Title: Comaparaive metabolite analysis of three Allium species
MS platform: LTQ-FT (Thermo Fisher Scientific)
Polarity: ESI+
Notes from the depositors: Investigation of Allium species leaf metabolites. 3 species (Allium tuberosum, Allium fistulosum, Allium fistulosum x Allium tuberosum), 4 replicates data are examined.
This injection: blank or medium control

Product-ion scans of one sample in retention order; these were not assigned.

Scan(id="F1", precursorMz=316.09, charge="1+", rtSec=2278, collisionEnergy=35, MZ=[105.98, 134.27, 260.93, 272.88, 279.14, 288.34, 297.23, 298.35, 300.41, 308.21], relInt=[12, 17, 80, 60, 14, 58, 37, 100, 21, 25])

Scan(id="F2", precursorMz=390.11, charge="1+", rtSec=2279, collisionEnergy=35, MZ=[163.98, 297.93, 307.99, 322.05, 343.68, 349.00, 371.67, 372.35, 374.97, 382.20], relInt=[25, 24, 100, 24, 18, 26, 40, 40, 15, 14])

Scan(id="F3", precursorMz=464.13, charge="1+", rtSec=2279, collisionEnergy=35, MZ=[193.12, 195.10, 208.17, 209.14, 210.93, 298.00, 422.91, 436.84, 445.34, 446.34], relInt=[26, 100, 50, 75, 21, 29, 74, 22, 30, 46])

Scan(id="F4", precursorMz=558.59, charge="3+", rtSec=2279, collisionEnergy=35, MZ=[456.58, 462.20, 462.83, 465.86, 471.68, 503.13, 503.79, 543.76, 546.70, 707.48], relInt=[13, 62, 29, 14, 100, 9, 9, 6, 25, 7])

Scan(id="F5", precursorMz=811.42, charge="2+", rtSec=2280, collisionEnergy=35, MZ=[666.12, 680.09, 722.33, 736.58, 737.52, 788.17, 793.12, 1065.45, 1164.48, 1165.50], relInt=[14, 47, 8, 100, 20, 19, 8, 8, 17, 10])

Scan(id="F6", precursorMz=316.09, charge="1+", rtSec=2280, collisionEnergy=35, MZ=[135.21, 260.95, 272.98, 274.26, 288.33, 295.26, 297.04, 298.26, 301.04, 308.70], relInt=[10, 65, 30, 12, 19, 10, 19, 100, 8, 12])

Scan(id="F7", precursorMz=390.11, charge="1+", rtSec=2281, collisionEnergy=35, MZ=[278.35, 307.95, 321.99, 331.89, 344.13, 347.52, 371.41, 372.28, 381.10, 383.45], relInt=[13, 100, 22, 14, 21, 15, 22, 22, 12, 13])

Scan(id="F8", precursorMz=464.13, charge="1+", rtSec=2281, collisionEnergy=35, MZ=[193.02, 194.25, 195.14, 207.21, 208.99, 211.03, 418.15, 422.73, 445.31, 446.24], relInt=[41, 38, 68, 29, 35, 21, 23, 74, 37, 100])

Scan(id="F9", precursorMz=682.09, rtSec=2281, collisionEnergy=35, MZ=[426.99, 441.90, 516.06, 663.96], relInt=[40, 100, 17, 22])

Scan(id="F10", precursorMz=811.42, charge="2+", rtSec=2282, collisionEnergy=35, MZ=[666.51, 680.07, 680.98, 723.11, 736.60, 737.51, 787.87, 788.63, 1164.49, 1165.56], relInt=[9, 46, 9, 8, 100, 19, 10, 9, 17, 10])

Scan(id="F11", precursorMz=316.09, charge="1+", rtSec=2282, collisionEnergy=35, MZ=[175.25, 260.98, 269.81, 272.93, 274.78, 288.30, 293.97, 297.29, 298.27, 300.54], relInt=[12, 100, 13, 34, 18, 20, 14, 11, 94, 16])

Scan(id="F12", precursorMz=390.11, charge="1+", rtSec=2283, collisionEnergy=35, MZ=[297.19, 297.95, 308.03, 322.16, 343.15, 344.24, 366.95, 371.23, 372.12, 372.92], relInt=[14, 14, 100, 17, 13, 19, 15, 38, 51, 14])

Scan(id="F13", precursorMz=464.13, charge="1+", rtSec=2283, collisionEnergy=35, MZ=[194.15, 195.12, 208.19, 209.09, 224.16, 417.85, 419.41, 422.91, 445.97, 449.04], relInt=[32, 60, 18, 41, 14, 11, 13, 29, 100, 13])

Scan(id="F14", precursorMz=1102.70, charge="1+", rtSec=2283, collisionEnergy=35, MZ=[485.32, 486.30, 647.29, 648.43, 665.27, 666.28, 892.44, 893.55, 1044.52, 1084.72], relInt=[17, 21, 15, 26, 100, 94, 10, 10, 27, 44])

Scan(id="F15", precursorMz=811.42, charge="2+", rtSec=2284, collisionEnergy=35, MZ=[666.16, 680.12, 681.09, 722.63, 736.58, 737.51, 788.12, 793.20, 1164.59, 1165.54], relInt=[14, 55, 9, 15, 100, 22, 20, 10, 18, 8])

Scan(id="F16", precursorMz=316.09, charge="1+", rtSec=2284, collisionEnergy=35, MZ=[250.19, 251.03, 261.02, 273.08, 288.08, 297.57, 298.41, 301.04, 306.59, 308.32], relInt=[19, 17, 98, 33, 38, 19, 100, 23, 20, 21])

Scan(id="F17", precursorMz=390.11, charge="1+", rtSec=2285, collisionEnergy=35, MZ=[297.05, 308.05, 321.87, 344.01, 346.16, 354.23, 371.48, 372.35, 375.00, 375.99], relInt=[13, 100, 25, 15, 19, 28, 30, 31, 17, 33])

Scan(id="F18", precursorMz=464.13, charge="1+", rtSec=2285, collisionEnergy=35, MZ=[194.14, 195.08, 196.21, 207.01, 208.11, 209.14, 422.90, 440.10, 445.57, 446.28], relInt=[34, 74, 22, 31, 26, 59, 100, 24, 56, 69])

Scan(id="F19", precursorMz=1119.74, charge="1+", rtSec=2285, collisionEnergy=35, MZ=[974.22, 1098.85, 1102.32, 1106.21], relInt=[100, 25, 79, 56])

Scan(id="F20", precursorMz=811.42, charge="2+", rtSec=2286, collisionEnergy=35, MZ=[665.89, 679.76, 680.55, 722.62, 736.57, 737.50, 788.09, 1065.53, 1164.52, 1165.51], relInt=[11, 25, 31, 13, 100, 19, 19, 8, 16, 10])

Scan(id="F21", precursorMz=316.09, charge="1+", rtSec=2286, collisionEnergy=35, MZ=[206.80, 261.07, 270.12, 273.02, 275.08, 279.24, 288.15, 297.31, 298.29, 299.23], relInt=[18, 100, 14, 41, 13, 15, 14, 18, 50, 15])

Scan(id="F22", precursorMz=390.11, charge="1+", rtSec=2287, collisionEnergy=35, MZ=[165.25, 298.15, 308.04, 334.06, 344.34, 354.25, 371.24, 372.39, 381.15, 381.94], relInt=[30, 20, 100, 24, 18, 21, 28, 58, 45, 41])

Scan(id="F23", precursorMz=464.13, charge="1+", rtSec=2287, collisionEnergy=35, MZ=[194.02, 195.15, 209.04, 403.98, 418.14, 422.97, 445.52, 446.41, 449.44, 455.04], relInt=[35, 100, 83, 26, 19, 82, 43, 72, 24, 20])

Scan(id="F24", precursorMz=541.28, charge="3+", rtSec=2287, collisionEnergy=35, MZ=[491.37, 497.84, 509.72, 525.76, 680.00, 736.37, 736.98], relInt=[20, 7, 16, 8, 8, 100, 59])

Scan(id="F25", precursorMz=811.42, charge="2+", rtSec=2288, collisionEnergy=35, MZ=[665.78, 680.11, 681.07, 722.60, 736.60, 737.56, 788.13, 793.16, 1164.50, 1165.51], relInt=[8, 55, 7, 13, 100, 16, 17, 8, 17, 10])

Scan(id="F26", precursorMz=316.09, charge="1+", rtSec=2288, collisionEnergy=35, MZ=[202.10, 261.11, 269.85, 272.28, 273.18, 274.17, 288.21, 297.24, 298.26, 300.31], relInt=[18, 100, 28, 25, 31, 29, 28, 27, 27, 17])

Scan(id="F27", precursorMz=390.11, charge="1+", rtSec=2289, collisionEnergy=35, MZ=[307.94, 322.05, 344.27, 346.35, 348.40, 361.60, 371.59, 372.35, 374.97, 376.01], relInt=[100, 13, 17, 16, 12, 10, 21, 49, 24, 11])

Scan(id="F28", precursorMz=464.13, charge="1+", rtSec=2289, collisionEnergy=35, MZ=[193.01, 194.07, 195.09, 208.04, 209.08, 422.36, 440.35, 445.32, 446.11, 456.34], relInt=[36, 36, 71, 22, 60, 17, 20, 23, 100, 17])

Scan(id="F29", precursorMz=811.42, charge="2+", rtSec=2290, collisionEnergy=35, MZ=[666.59, 680.06, 681.07, 723.10, 736.60, 737.59, 788.11, 801.71, 1164.60, 1165.63], relInt=[8, 44, 11, 8, 100, 15, 15, 7, 13, 11])

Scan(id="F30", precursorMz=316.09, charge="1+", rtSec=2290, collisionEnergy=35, MZ=[120.01, 133.04, 254.15, 260.97, 273.16, 275.17, 288.22, 298.16, 306.83, 308.16], relInt=[11, 12, 19, 100, 70, 14, 37, 39, 12, 15])

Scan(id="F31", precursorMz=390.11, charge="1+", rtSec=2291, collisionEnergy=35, MZ=[164.13, 308.04, 343.08, 344.22, 346.78, 358.21, 371.54, 372.44, 374.95, 380.57], relInt=[23, 100, 33, 54, 27, 26, 56, 72, 31, 31])

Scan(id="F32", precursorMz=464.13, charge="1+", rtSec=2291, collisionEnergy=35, MZ=[192.83, 195.17, 208.19, 209.05, 400.47, 402.01, 422.88, 445.47, 446.41, 447.56], relInt=[29, 100, 33, 32, 15, 15, 35, 28, 48, 13])

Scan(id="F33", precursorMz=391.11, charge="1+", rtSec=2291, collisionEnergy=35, MZ=[307.48, 335.25, 340.87, 347.02, 359.19, 372.31, 373.14, 374.96, 376.06, 381.52], relInt=[33, 25, 30, 23, 24, 100, 68, 30, 42, 34])

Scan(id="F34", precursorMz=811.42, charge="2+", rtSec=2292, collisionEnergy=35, MZ=[666.12, 680.09, 680.99, 736.60, 737.49, 788.12, 793.62, 801.75, 1164.53, 1165.52], relInt=[13, 43, 8, 100, 18, 18, 8, 7, 14, 9])

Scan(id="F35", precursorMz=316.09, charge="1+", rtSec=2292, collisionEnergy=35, MZ=[162.39, 261.06, 272.01, 272.81, 275.13, 288.07, 293.40, 295.72, 297.33, 298.26], relInt=[23, 100, 24, 39, 21, 39, 20, 20, 59, 35])

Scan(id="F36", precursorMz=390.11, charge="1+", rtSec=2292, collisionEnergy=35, MZ=[164.94, 270.17, 298.11, 307.98, 344.04, 354.15, 362.33, 371.33, 372.21, 374.97], relInt=[17, 16, 29, 100, 25, 20, 15, 39, 69, 19])

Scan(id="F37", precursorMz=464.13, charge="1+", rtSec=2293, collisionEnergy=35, MZ=[193.96, 195.03, 196.04, 208.08, 209.05, 210.43, 371.97, 422.74, 445.78, 446.51], relInt=[56, 100, 35, 39, 100, 37, 36, 65, 86, 49])

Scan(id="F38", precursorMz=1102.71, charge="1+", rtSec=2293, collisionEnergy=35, MZ=[485.31, 486.27, 607.51, 647.34, 648.29, 665.31, 666.31, 892.48, 1044.44, 1084.67], relInt=[24, 23, 9, 30, 34, 100, 93, 10, 27, 45])

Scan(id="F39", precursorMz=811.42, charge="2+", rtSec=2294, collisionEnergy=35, MZ=[666.03, 679.87, 680.56, 722.70, 736.29, 737.00, 788.13, 793.65, 1164.59, 1165.60], relInt=[20, 54, 47, 23, 98, 100, 29, 14, 30, 15])

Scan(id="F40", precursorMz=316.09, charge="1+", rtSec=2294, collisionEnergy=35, MZ=[256.02, 260.96, 273.13, 295.93, 297.24, 298.25, 300.22, 306.51, 308.00, 309.13], relInt=[32, 100, 59, 21, 39, 46, 25, 52, 21, 22])

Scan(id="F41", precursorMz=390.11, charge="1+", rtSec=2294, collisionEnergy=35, MZ=[165.05, 308.01, 321.99, 334.29, 348.07, 353.49, 362.31, 372.38, 375.01, 380.81], relInt=[16, 100, 27, 18, 15, 16, 15, 64, 24, 21])

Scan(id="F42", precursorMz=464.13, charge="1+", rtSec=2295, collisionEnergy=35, MZ=[192.87, 195.11, 209.10, 210.12, 211.11, 372.10, 422.66, 445.42, 446.29, 455.32], relInt=[31, 92, 77, 27, 22, 34, 67, 74, 100, 38])

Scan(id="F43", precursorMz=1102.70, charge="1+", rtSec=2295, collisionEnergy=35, MZ=[485.30, 486.29, 607.35, 647.31, 648.31, 665.25, 666.29, 1044.53, 1083.77, 1084.65], relInt=[25, 22, 13, 21, 23, 90, 100, 27, 12, 41])

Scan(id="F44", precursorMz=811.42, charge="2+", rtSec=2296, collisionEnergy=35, MZ=[666.04, 680.10, 680.98, 723.08, 736.59, 737.49, 788.12, 793.17, 1164.56, 1165.54], relInt=[12, 45, 10, 8, 100, 20, 15, 8, 17, 9])

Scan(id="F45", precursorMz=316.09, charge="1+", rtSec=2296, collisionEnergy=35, MZ=[252.16, 260.94, 269.48, 272.89, 279.09, 284.20, 288.39, 294.00, 297.70, 298.31], relInt=[21, 100, 22, 46, 74, 16, 47, 21, 36, 45])

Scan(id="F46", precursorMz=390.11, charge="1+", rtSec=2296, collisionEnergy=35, MZ=[164.23, 282.02, 307.99, 321.60, 322.30, 345.85, 349.20, 361.25, 371.19, 372.10], relInt=[18, 16, 100, 22, 21, 18, 21, 17, 28, 78])

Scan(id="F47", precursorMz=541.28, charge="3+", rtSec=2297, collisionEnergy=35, MZ=[491.37, 497.92, 509.72, 525.19, 525.82, 582.80, 626.40, 680.14, 736.30, 736.95], relInt=[24, 9, 15, 4, 8, 4, 4, 10, 100, 96])

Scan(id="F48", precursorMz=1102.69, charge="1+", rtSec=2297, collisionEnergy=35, MZ=[485.35, 486.26, 647.32, 648.22, 665.28, 666.35, 892.38, 1043.71, 1044.50, 1084.64], relInt=[18, 19, 23, 24, 88, 100, 13, 12, 23, 37])

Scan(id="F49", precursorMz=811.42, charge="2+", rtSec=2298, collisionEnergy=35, MZ=[666.55, 680.10, 681.01, 722.60, 736.56, 737.57, 788.63, 793.74, 1164.56, 1165.57], relInt=[8, 44, 11, 14, 100, 19, 10, 8, 14, 9])

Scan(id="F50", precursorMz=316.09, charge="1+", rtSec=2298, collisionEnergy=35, MZ=[261.12, 273.19, 274.89, 288.26, 292.92, 296.03, 297.32, 298.27, 306.97, 308.77], relInt=[100, 37, 30, 35, 31, 20, 44, 24, 21, 32])

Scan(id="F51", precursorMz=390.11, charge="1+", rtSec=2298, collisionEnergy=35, MZ=[298.00, 308.04, 322.11, 344.25, 345.70, 354.30, 371.34, 372.17, 374.24, 375.03], relInt=[13, 100, 24, 12, 14, 12, 35, 79, 19, 20])

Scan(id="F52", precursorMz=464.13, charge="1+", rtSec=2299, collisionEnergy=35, MZ=[193.02, 194.12, 195.10, 209.06, 210.26, 418.24, 422.77, 445.55, 446.35, 448.61], relInt=[35, 26, 84, 79, 27, 24, 59, 99, 100, 24])

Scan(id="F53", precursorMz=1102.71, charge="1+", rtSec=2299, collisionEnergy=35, MZ=[485.32, 486.30, 608.34, 647.38, 648.39, 665.29, 666.38, 892.47, 1044.63, 1084.53], relInt=[14, 20, 7, 20, 25, 66, 100, 9, 27, 40])

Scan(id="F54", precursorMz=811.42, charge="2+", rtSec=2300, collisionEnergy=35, MZ=[665.86, 680.10, 681.11, 722.59, 736.60, 737.58, 788.12, 1065.51, 1164.52, 1165.51], relInt=[9, 51, 7, 11, 100, 18, 18, 8, 19, 11])

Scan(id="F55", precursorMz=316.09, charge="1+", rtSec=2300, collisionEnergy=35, MZ=[120.23, 218.08, 257.03, 260.87, 273.02, 278.94, 287.38, 295.11, 297.54, 307.08], relInt=[19, 35, 32, 90, 97, 18, 31, 21, 100, 41])

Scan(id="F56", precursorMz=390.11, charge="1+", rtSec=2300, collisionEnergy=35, MZ=[165.15, 251.22, 307.95, 321.90, 344.26, 348.85, 353.64, 371.29, 372.24, 375.11], relInt=[18, 28, 100, 25, 39, 26, 21, 22, 60, 28])

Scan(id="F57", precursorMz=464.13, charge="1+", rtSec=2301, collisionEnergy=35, MZ=[193.39, 194.17, 195.08, 207.21, 208.32, 209.10, 371.94, 422.88, 445.60, 446.24], relInt=[26, 34, 100, 19, 30, 61, 30, 61, 41, 75])

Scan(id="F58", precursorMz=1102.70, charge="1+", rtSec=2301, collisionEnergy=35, MZ=[485.26, 486.29, 607.28, 647.23, 648.39, 665.27, 666.35, 892.46, 1044.41, 1084.59], relInt=[17, 22, 8, 16, 23, 76, 100, 7, 29, 61])

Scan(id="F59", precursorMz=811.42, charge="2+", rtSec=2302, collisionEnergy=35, MZ=[666.06, 680.13, 681.03, 722.68, 736.33, 737.01, 788.11, 793.14, 1164.60, 1165.56], relInt=[20, 81, 18, 20, 92, 100, 24, 11, 27, 16])

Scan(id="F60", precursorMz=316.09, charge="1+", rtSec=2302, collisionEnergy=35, MZ=[260.90, 273.07, 274.48, 278.82, 288.09, 288.84, 297.19, 298.26, 306.93, 308.07], relInt=[100, 56, 21, 23, 29, 16, 43, 14, 30, 21])

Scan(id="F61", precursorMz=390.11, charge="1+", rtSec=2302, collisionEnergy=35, MZ=[307.95, 322.00, 334.90, 343.26, 344.17, 349.32, 371.39, 372.39, 374.91, 376.21], relInt=[100, 20, 21, 13, 14, 14, 25, 67, 26, 15])

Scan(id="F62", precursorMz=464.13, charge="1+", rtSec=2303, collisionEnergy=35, MZ=[193.09, 194.28, 195.13, 208.11, 209.08, 404.82, 409.16, 422.83, 445.86, 446.52], relInt=[39, 46, 74, 25, 84, 43, 22, 39, 100, 55])

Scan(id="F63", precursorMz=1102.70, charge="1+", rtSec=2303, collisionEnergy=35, MZ=[485.27, 486.26, 608.26, 647.26, 648.27, 665.28, 666.27, 1044.34, 1083.98, 1084.65], relInt=[16, 16, 14, 28, 21, 88, 100, 29, 14, 33])

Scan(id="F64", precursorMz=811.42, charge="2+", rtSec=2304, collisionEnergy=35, MZ=[666.58, 680.07, 681.00, 723.10, 736.59, 737.50, 788.11, 1164.51, 1165.54, 1221.58], relInt=[9, 54, 8, 8, 100, 18, 20, 17, 10, 8])

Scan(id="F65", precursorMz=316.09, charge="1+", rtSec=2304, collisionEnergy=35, MZ=[133.12, 261.02, 273.10, 279.14, 287.96, 288.67, 297.26, 298.21, 300.22, 306.89], relInt=[13, 100, 38, 19, 39, 39, 61, 26, 16, 14])

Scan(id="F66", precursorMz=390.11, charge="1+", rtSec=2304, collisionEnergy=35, MZ=[280.11, 308.09, 321.90, 344.20, 362.64, 369.82, 371.19, 372.21, 376.00, 380.65], relInt=[18, 100, 18, 28, 17, 20, 57, 72, 16, 18])

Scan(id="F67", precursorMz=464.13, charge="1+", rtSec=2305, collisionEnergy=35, MZ=[194.07, 195.19, 209.14, 210.97, 392.25, 417.72, 422.82, 445.47, 446.21, 454.70], relInt=[18, 100, 60, 29, 14, 22, 18, 28, 72, 28])

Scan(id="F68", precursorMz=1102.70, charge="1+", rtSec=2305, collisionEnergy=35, MZ=[485.39, 486.29, 647.33, 648.38, 665.28, 666.35, 892.50, 1044.56, 1083.93, 1084.68], relInt=[19, 21, 22, 27, 73, 100, 9, 25, 9, 44])

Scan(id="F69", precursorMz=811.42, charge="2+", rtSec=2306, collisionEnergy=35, MZ=[680.08, 681.10, 722.61, 727.82, 736.59, 737.50, 788.09, 1065.44, 1164.52, 1165.55], relInt=[48, 8, 16, 7, 100, 18, 18, 8, 17, 9])

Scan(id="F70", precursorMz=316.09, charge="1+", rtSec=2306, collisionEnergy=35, MZ=[133.01, 261.01, 271.60, 273.12, 287.40, 288.17, 295.22, 297.26, 298.12, 307.43], relInt=[10, 100, 17, 61, 12, 12, 30, 57, 28, 19])

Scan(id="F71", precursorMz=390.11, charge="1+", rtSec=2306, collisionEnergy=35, MZ=[307.36, 308.08, 322.04, 342.56, 343.75, 346.17, 371.36, 372.38, 375.05, 376.02], relInt=[30, 100, 21, 31, 24, 19, 59, 53, 24, 27])

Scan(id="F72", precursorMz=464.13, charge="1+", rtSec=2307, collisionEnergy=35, MZ=[192.93, 195.09, 207.04, 209.14, 210.22, 422.71, 445.48, 446.23, 447.31, 448.87], relInt=[17, 100, 20, 57, 18, 60, 58, 77, 25, 22])

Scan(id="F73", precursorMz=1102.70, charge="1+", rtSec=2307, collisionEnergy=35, MZ=[485.33, 486.30, 608.33, 647.33, 648.30, 665.24, 666.25, 892.52, 1044.51, 1084.58], relInt=[17, 17, 9, 20, 24, 61, 100, 11, 25, 38])

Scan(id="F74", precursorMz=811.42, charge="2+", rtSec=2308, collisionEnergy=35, MZ=[665.85, 680.14, 681.06, 722.65, 736.61, 737.53, 788.05, 793.28, 1164.56, 1165.58], relInt=[9, 52, 9, 14, 100, 14, 18, 9, 15, 10])

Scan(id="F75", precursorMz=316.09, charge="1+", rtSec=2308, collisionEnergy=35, MZ=[185.17, 261.02, 272.04, 279.06, 288.19, 289.20, 297.56, 298.27, 307.65, 308.26], relInt=[14, 100, 14, 20, 19, 11, 18, 15, 27, 11])

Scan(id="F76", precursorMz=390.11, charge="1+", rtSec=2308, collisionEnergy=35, MZ=[163.98, 307.94, 334.79, 346.07, 371.59, 372.31, 374.33, 374.99, 375.91, 380.97], relInt=[16, 71, 28, 19, 31, 100, 27, 29, 17, 26])

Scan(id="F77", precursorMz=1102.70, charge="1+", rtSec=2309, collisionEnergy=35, MZ=[485.33, 486.28, 647.27, 648.37, 665.20, 666.34, 892.54, 893.42, 1044.49, 1084.56], relInt=[18, 27, 23, 24, 93, 100, 13, 13, 34, 47])

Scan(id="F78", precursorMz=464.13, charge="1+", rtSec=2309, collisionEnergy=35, MZ=[193.08, 194.01, 195.12, 209.04, 211.09, 418.16, 422.95, 440.50, 445.29, 446.09], relInt=[31, 39, 100, 83, 22, 36, 28, 37, 45, 46])

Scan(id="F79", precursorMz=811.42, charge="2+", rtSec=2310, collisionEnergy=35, MZ=[666.07, 679.86, 680.54, 722.67, 736.35, 737.05, 788.09, 793.18, 1164.51, 1165.56], relInt=[25, 45, 43, 20, 100, 89, 34, 13, 28, 15])

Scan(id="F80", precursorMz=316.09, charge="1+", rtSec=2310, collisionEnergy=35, MZ=[148.18, 202.02, 261.01, 273.01, 275.17, 279.08, 295.04, 297.20, 298.41, 300.29], relInt=[16, 14, 100, 36, 19, 36, 13, 26, 25, 16])

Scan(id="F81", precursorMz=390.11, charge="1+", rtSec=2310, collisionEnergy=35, MZ=[266.08, 308.06, 321.94, 344.15, 348.88, 362.79, 368.39, 371.68, 372.50, 375.82], relInt=[22, 100, 36, 17, 16, 16, 14, 27, 43, 14])

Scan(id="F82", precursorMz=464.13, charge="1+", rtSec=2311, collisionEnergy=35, MZ=[192.99, 194.02, 195.12, 209.13, 418.06, 421.11, 422.66, 445.48, 446.20, 447.72], relInt=[47, 23, 100, 62, 25, 24, 48, 40, 55, 22])

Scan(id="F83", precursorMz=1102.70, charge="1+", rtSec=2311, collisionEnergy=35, MZ=[339.17, 485.30, 486.27, 647.29, 648.34, 665.31, 666.28, 892.54, 1044.65, 1084.67], relInt=[11, 22, 20, 25, 25, 77, 100, 10, 20, 47])

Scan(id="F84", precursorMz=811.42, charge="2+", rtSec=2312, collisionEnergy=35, MZ=[666.51, 680.05, 681.02, 722.63, 736.60, 737.57, 787.85, 788.59, 1164.47, 1165.53], relInt=[9, 46, 10, 13, 100, 18, 8, 12, 16, 10])

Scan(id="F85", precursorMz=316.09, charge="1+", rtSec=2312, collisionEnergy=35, MZ=[261.07, 273.09, 274.38, 278.95, 287.87, 297.31, 298.36, 301.41, 307.00, 308.29], relInt=[100, 32, 20, 20, 62, 39, 57, 32, 21, 58])

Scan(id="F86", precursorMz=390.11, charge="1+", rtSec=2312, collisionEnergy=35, MZ=[308.02, 322.06, 336.76, 343.72, 354.16, 371.15, 372.30, 374.96, 376.16, 390.18], relInt=[100, 24, 25, 30, 26, 24, 69, 26, 25, 19])

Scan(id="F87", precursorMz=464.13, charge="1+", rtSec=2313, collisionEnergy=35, MZ=[193.04, 194.20, 195.15, 196.07, 208.11, 209.06, 440.42, 445.38, 446.31, 448.97], relInt=[28, 39, 65, 20, 38, 74, 23, 27, 100, 26])

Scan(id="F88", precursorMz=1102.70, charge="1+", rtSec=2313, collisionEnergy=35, MZ=[485.35, 486.20, 607.41, 647.32, 648.25, 665.25, 666.38, 1044.55, 1083.75, 1084.62], relInt=[16, 13, 10, 26, 31, 100, 94, 26, 12, 39])

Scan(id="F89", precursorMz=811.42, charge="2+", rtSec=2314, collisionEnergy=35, MZ=[666.11, 680.10, 681.00, 722.60, 736.60, 737.50, 787.81, 788.60, 1164.57, 1165.59], relInt=[10, 45, 9, 12, 100, 18, 10, 12, 16, 10])

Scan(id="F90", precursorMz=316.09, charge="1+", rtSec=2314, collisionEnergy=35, MZ=[250.14, 261.08, 272.93, 275.07, 278.79, 288.35, 297.25, 298.29, 301.48, 306.96], relInt=[27, 100, 38, 21, 19, 23, 34, 25, 31, 24])

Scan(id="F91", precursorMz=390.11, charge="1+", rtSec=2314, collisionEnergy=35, MZ=[165.07, 298.06, 308.04, 321.95, 330.51, 362.57, 371.03, 372.24, 374.88, 380.68], relInt=[25, 49, 100, 33, 24, 24, 51, 89, 31, 41])

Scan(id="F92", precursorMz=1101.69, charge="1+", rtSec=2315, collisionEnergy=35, MZ=[485.27, 486.21, 607.26, 647.30, 648.34, 665.23, 666.37, 892.44, 1044.42, 1084.63], relInt=[22, 16, 12, 24, 26, 94, 100, 11, 27, 35])

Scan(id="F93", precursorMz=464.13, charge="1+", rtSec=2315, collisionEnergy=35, MZ=[193.25, 194.43, 195.13, 208.03, 209.09, 418.05, 421.46, 422.79, 445.40, 446.24], relInt=[24, 58, 100, 17, 78, 23, 18, 60, 81, 71])

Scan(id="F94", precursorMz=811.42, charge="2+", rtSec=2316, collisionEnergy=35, MZ=[666.10, 680.08, 680.97, 722.67, 736.59, 737.48, 788.15, 801.74, 1164.59, 1165.59], relInt=[12, 50, 11, 15, 100, 18, 21, 8, 16, 10])

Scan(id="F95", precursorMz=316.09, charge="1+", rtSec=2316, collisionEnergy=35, MZ=[144.09, 150.87, 261.08, 269.97, 272.97, 279.33, 288.25, 297.29, 298.32, 308.37], relInt=[13, 13, 100, 14, 40, 23, 37, 50, 13, 25])

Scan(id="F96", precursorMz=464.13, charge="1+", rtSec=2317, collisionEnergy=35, MZ=[193.21, 194.04, 195.10, 208.25, 209.04, 227.02, 417.78, 422.87, 445.40, 446.12], relInt=[39, 47, 100, 37, 93, 36, 43, 79, 40, 91])

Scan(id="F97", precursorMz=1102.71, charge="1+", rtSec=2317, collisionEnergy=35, MZ=[485.27, 486.21, 647.32, 648.32, 665.20, 666.23, 892.42, 1044.49, 1083.65, 1084.53], relInt=[21, 18, 23, 25, 89, 100, 16, 27, 13, 41])

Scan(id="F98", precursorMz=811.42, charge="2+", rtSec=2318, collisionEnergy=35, MZ=[666.53, 680.07, 681.01, 722.64, 736.59, 737.48, 788.16, 1065.52, 1164.53, 1165.57], relInt=[8, 46, 9, 15, 100, 11, 20, 8, 16, 9])

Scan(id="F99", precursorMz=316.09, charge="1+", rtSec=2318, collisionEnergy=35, MZ=[260.99, 273.05, 279.15, 282.05, 288.10, 295.05, 297.38, 298.14, 300.39, 304.39], relInt=[100, 30, 29, 38, 35, 35, 99, 28, 31, 35])

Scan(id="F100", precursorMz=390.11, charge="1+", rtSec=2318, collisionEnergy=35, MZ=[266.14, 308.01, 322.05, 333.82, 362.83, 371.16, 372.10, 372.88, 373.93, 383.55], relInt=[22, 100, 26, 15, 29, 75, 77, 16, 15, 22])

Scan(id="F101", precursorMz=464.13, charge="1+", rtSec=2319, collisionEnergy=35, MZ=[192.97, 194.05, 195.01, 208.14, 209.07, 210.11, 211.07, 422.89, 445.27, 446.34], relInt=[36, 54, 100, 25, 76, 38, 48, 59, 62, 95])

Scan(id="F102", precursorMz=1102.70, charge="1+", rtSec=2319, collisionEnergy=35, MZ=[485.21, 486.30, 647.23, 648.40, 665.26, 666.23, 892.44, 1044.48, 1083.91, 1084.55], relInt=[16, 25, 23, 27, 71, 100, 13, 30, 9, 43])

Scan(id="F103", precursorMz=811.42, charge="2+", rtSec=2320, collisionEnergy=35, MZ=[666.56, 680.09, 680.99, 722.66, 736.62, 737.57, 788.10, 801.94, 1164.57, 1165.57], relInt=[8, 50, 8, 14, 100, 16, 14, 7, 13, 10])

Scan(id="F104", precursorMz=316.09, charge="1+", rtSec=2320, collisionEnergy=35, MZ=[178.16, 260.98, 272.79, 274.59, 287.28, 288.07, 294.12, 297.60, 298.34, 301.19], relInt=[22, 100, 48, 26, 27, 50, 68, 32, 40, 28])

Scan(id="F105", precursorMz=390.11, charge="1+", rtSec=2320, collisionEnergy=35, MZ=[265.04, 266.12, 307.98, 321.85, 337.45, 344.22, 346.21, 371.15, 372.37, 380.79], relInt=[12, 21, 100, 17, 12, 22, 15, 24, 46, 13])

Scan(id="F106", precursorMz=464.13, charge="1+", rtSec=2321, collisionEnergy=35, MZ=[193.05, 193.95, 195.13, 208.09, 209.13, 372.14, 423.07, 445.55, 446.28, 448.80], relInt=[36, 36, 84, 29, 100, 28, 31, 59, 76, 27])

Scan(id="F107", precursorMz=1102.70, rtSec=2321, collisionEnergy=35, MZ=[485.30, 486.23, 608.31, 647.38, 648.40, 665.24, 666.36, 892.57, 1044.45, 1084.57], relInt=[20, 19, 14, 23, 26, 81, 100, 13, 26, 43])

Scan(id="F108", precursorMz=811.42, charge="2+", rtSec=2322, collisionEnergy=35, MZ=[680.07, 681.04, 722.38, 723.06, 736.59, 737.48, 788.11, 793.18, 1164.47, 1165.47], relInt=[53, 11, 8, 10, 100, 19, 17, 8, 16, 9])

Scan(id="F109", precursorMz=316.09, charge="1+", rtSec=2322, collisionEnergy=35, MZ=[132.99, 260.41, 261.08, 269.97, 272.28, 273.28, 287.31, 288.30, 297.54, 298.46], relInt=[17, 19, 100, 29, 22, 27, 21, 26, 49, 37])

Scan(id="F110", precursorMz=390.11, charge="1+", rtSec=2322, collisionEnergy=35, MZ=[165.18, 307.99, 330.44, 344.04, 346.18, 361.89, 371.45, 372.37, 374.92, 375.99], relInt=[22, 100, 24, 23, 20, 20, 51, 59, 24, 39])

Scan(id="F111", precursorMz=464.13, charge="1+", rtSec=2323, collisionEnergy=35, MZ=[193.26, 195.03, 208.08, 209.09, 318.93, 372.04, 418.12, 422.75, 445.86, 446.49], relInt=[27, 100, 32, 85, 19, 25, 21, 32, 53, 36])

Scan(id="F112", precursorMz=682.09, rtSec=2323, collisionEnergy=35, MZ=[426.98, 441.97, 516.11, 664.06], relInt=[42, 100, 18, 24])

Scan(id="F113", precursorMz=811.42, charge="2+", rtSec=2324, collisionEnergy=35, MZ=[666.03, 680.10, 722.62, 736.59, 737.58, 787.86, 788.57, 801.82, 1164.55, 1165.54], relInt=[13, 50, 13, 100, 17, 9, 11, 7, 13, 11])

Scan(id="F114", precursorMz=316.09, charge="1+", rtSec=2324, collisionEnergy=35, MZ=[261.10, 272.86, 274.07, 283.08, 286.23, 293.47, 295.32, 297.23, 298.22, 300.29], relInt=[100, 31, 21, 19, 34, 33, 27, 53, 35, 21])

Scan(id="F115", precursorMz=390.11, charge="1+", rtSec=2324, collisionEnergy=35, MZ=[265.29, 266.10, 270.47, 307.95, 321.92, 330.13, 371.38, 372.28, 374.90, 380.74], relInt=[42, 22, 25, 100, 34, 21, 43, 49, 26, 27])

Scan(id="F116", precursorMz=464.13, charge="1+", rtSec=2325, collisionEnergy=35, MZ=[194.10, 195.05, 208.05, 209.16, 211.13, 418.15, 422.74, 445.64, 446.40, 448.80], relInt=[40, 88, 19, 100, 23, 24, 58, 35, 75, 18])

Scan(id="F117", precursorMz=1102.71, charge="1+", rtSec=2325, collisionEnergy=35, MZ=[485.36, 486.27, 607.21, 647.28, 648.39, 665.27, 666.32, 892.36, 1044.54, 1084.58], relInt=[16, 14, 9, 26, 21, 75, 100, 11, 27, 48])

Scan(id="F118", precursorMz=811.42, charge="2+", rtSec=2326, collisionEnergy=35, MZ=[679.79, 680.51, 722.74, 736.58, 737.57, 787.85, 788.57, 1065.54, 1164.54, 1165.60], relInt=[25, 29, 13, 100, 16, 11, 9, 9, 15, 11])
